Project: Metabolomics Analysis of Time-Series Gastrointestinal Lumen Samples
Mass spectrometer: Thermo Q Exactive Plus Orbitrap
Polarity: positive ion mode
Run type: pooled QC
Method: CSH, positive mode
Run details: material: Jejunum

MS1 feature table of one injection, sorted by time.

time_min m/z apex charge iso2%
8.84 159.0271 1.3e5 - -
8.85 138.1283 1.8e5 - -
8.86 198.1775 3.2e5 - -
8.86 790.6004 1.4e5 - -
8.86 140.9979 1.3e5 - -
8.86 214.0363 5.1e5 - -
8.86 196.1599 1.6e5 - -
8.89 789.5976 3.1e5 - -
8.89 773.6229 3.1e5 1 -
8.89 278.8944 1.4e5 - -
8.92 214.1095 3.1e5 - -
8.92 214.9573 1.6e5 - -
8.92 920.3138 1.5e5 - -
8.92 921.3152 1.4e5 1 29
8.92 352.2474 1.3e5 - -
8.93 701.6081 2.1e5 1 -
8.95 210.0592 1.4e5 - -
8.96 410.8578 1.5e5 - -
8.97 214.1504 5.7e5 - -
8.98 178.1346 1.4e5 - -
9.01 131.1634 8.2e5 - -
9.01 196.1808 1.6e5 - -
9.03 533.5286 2.3e5 1 -
9.04 1055.3029 3.4e5 1 47
9.05 1054.3025 2.9e5 - -
9.05 196.1622 1.5e5 - -
9.05 865.6926 1.3e5 - -
9.05 743.6189 2.9e5 1 -
9.05 738.6629 1.7e5 1 -
9.06 214.1129 2.2e5 - -
9.08 215.1058 1.2e5 - -
9.08 214.1096 2.9e5 - -
9.08 745.6147 1.2e5 - -
9.09 293.2489 3.0e5 - -
9.09 227.2074 1.6e5 - -
9.09 291.2442 1.3e5 - -
9.10 216.0817 1.3e5 - -
9.10 546.8334 1.2e5 - -
9.10 243.9426 1.2e5 - -
9.11 692.8375 1.6e5 - -
9.11 139.1235 7.4e5 - -
9.11 140.0688 1.3e5 - -
9.11 359.3284 1.3e5 - -
9.12 214.1482 7.2e5 - -
9.12 217.1056 2.9e5 - -
9.12 602.8621 1.3e5 - -
9.14 196.1624 1.3e5 - -
9.16 236.1686 1.8e5 - -
9.17 744.8542 1.4e5 - -
9.23 214.0305 5.6e5 - -
9.23 397.3804 1.5e5 - -
9.24 196.1804 1.4e5 - -
9.26 140.9978 1.3e5 - -
9.26 198.1966 1.2e5 - -
9.28 196.1808 1.6e5 - -
9.28 159.0272 1.3e5 - -
9.29 142.0043 4.3e5 - -
9.29 237.0768 1.6e5 - -
9.29 490.8714 1.2e5 - -
9.30 140.9978 1.5e5 - -
9.32 214.9575 1.7e5 - -
9.32 213.2286 1.7e5 - -
9.32 626.3514 1.7e5 - -
9.33 178.1235 1.5e5 - -
9.33 214.0305 6.2e5 - -
9.34 995.3352 1.4e5 1 -
9.36 196.1810 1.7e5 - -
9.36 994.3347 1.6e5 - -
9.36 214.0646 1.6e5 - -
9.38 158.0353 1.3e5 - -
9.39 125.1078 5.7e5 - -
9.40 214.0679 1.8e5 - -
9.41 1130.3190 2.1e5 1 -
9.41 218.0852 1.5e5 - -
9.43 210.0592 1.6e5 - -
9.43 1128.3189 1.4e5 - -
9.44 1129.3210 2.2e5 - -
9.45 140.9979 1.2e5 - -
9.45 214.1491 7.4e5 1 -
9.45 281.2682 1.3e5 - -
9.47 142.0043 3.5e5 - -
9.48 196.1808 1.5e5 - -
9.48 787.5825 5.9e5 1 25
9.49 198.1775 3.3e5 - -
9.49 214.1168 1.4e5 - -
9.49 198.1966 1.3e5 - -
9.50 398.8992 1.2e5 - -
9.51 422.3281 1.3e5 - -
9.51 158.0198 1.3e5 - -
9.52 881.7250 4.9e5 1 -
9.52 908.7530 3.7e5 1 -
9.52 863.6943 1.4e5 - -
9.52 950.8003 2.0e5 1 -
9.52 901.6500 2.0e5 1 -
9.53 196.1807 1.5e5 - -
9.54 880.7221 7.8e5 - -
9.57 841.8051 3.0e5 1 -
9.57 855.8213 2.5e5 1 -
9.57 626.3513 1.4e5 - -
9.58 799.7581 4.1e5 1 -
9.58 1166.9609 1.7e5 1 -
9.58 770.7194 1.3e5 - -
9.58 228.2335 1.2e5 - -
9.58 792.6563 5.5e5 1 23
9.58 213.2286 2.5e5 - -
9.58 214.9576 2.3e5 - -
9.59 214.0305 6.6e5 - -
9.59 775.6751 1.5e5 - -
9.62 142.0044 3.8e5 - -
9.62 214.0680 1.6e5 - -
9.62 214.0714 3.7e5 - -
9.63 159.0271 1.2e5 - -
9.63 158.0201 1.2e5 - -
9.64 424.8984 2.1e5 - -
9.64 761.6444 1.3e5 - -
9.65 214.1485 7.3e5 1 -
9.65 142.0043 3.8e5 - -
9.65 214.1442 4.3e5 - -
9.65 530.8625 2.6e5 - -
9.66 135.1021 5.4e5 - -
9.70 469.3309 1.6e5 - -
9.70 823.6810 1.5e5 1 -
9.74 142.0044 4.1e5 - -
9.74 198.1967 1.3e5 - -
9.75 745.6506 1.8e5 - -
9.75 213.2291 1.8e5 - -
9.76 160.0151 1.3e5 - -
9.76 180.1027 1.2e5 - -
9.77 196.1623 1.3e5 - -
9.77 139.1235 7.7e5 - -
9.78 1203.3382 1.6e5 1 57
9.79 214.0713 3.0e5 - -
9.79 196.1809 1.7e5 - -
9.79 195.1866 1.6e5 - -
9.80 1202.3373 1.3e5 - -
9.81 214.1096 3.6e5 - -
9.82 354.8961 1.6e5 - -
9.82 196.1805 1.6e5 - -
9.82 215.1058 1.2e5 - -
9.83 142.1596 1.3e5 - -
9.84 214.1062 6.2e5 - -
9.85 430.2452 3.5e5 - -
9.85 410.8577 1.6e5 - -
9.85 214.1165 1.4e5 - -
9.85 805.5530 1.2e5 - -
9.86 334.2366 1.8e5 - -
9.86 693.5607 1.3e5 - -
9.87 449.3392 3.1e5 - -
9.87 214.1130 1.7e5 - -
9.87 469.3306 1.6e5 - -
9.87 803.5469 6.5e5 1 -
9.87 917.7030 1.4e5 - -
9.88 252.0468 2.5e5 - -
9.89 214.0328 7.7e5 - -
9.89 196.1599 1.8e5 - -
9.89 880.7690 1.6e5 - -
9.90 901.7294 4.2e5 1 25
9.90 211.1944 2.3e5 - -
9.90 602.8620 1.3e5 - -
9.90 415.2741 4.1e5 - -
9.90 173.0792 2.7e5 - -
9.90 896.7730 1.9e5 1 -
9.90 214.0644 1.7e5 - -
9.90 304.2623 1.6e5 - -
9.91 214.1198 1.4e5 - -
9.93 321.2608 1.3e5 - -
9.93 158.0198 1.3e5 - -
9.94 626.3506 1.3e5 - -
9.96 214.1506 5.3e5 - -
9.96 352.2473 1.3e5 - -
9.96 140.9978 1.5e5 - -
9.97 142.0043 4.2e5 - -
9.97 786.8428 1.3e5 - -
9.97 197.1682 1.2e5 - -
9.98 214.1466 7.4e5 - -
9.98 214.0365 4.2e5 - -
9.99 214.1131 1.5e5 - -
9.99 281.2683 1.3e5 - -
10.00 214.0679 2.4e5 - -
10.00 214.1162 1.4e5 - -
10.01 258.1508 2.5e5 - -
10.02 131.1634 8.6e5 - -
10.04 450.3424 1.3e5 - -
10.05 214.1495 7.3e5 - -
10.05 719.5768 3.1e5 1 -
10.05 297.2631 1.7e5 - -
10.05 469.3306 1.6e5 - -
10.05 399.3961 1.5e5 - -
10.05 735.5501 1.4e5 1 -
10.05 714.6246 1.4e5 - -
10.05 718.8541 1.3e5 - -
10.06 744.8547 1.7e5 - -
10.06 198.1969 1.5e5 - -
10.06 180.1602 1.3e5 - -
10.07 196.1809 1.7e5 - -
10.08 139.1235 7.4e5 - -
10.08 214.1461 7.3e5 - -
10.08 713.6239 2.4e5 - -
10.08 180.1026 1.4e5 - -
10.08 319.2453 1.2e5 - -
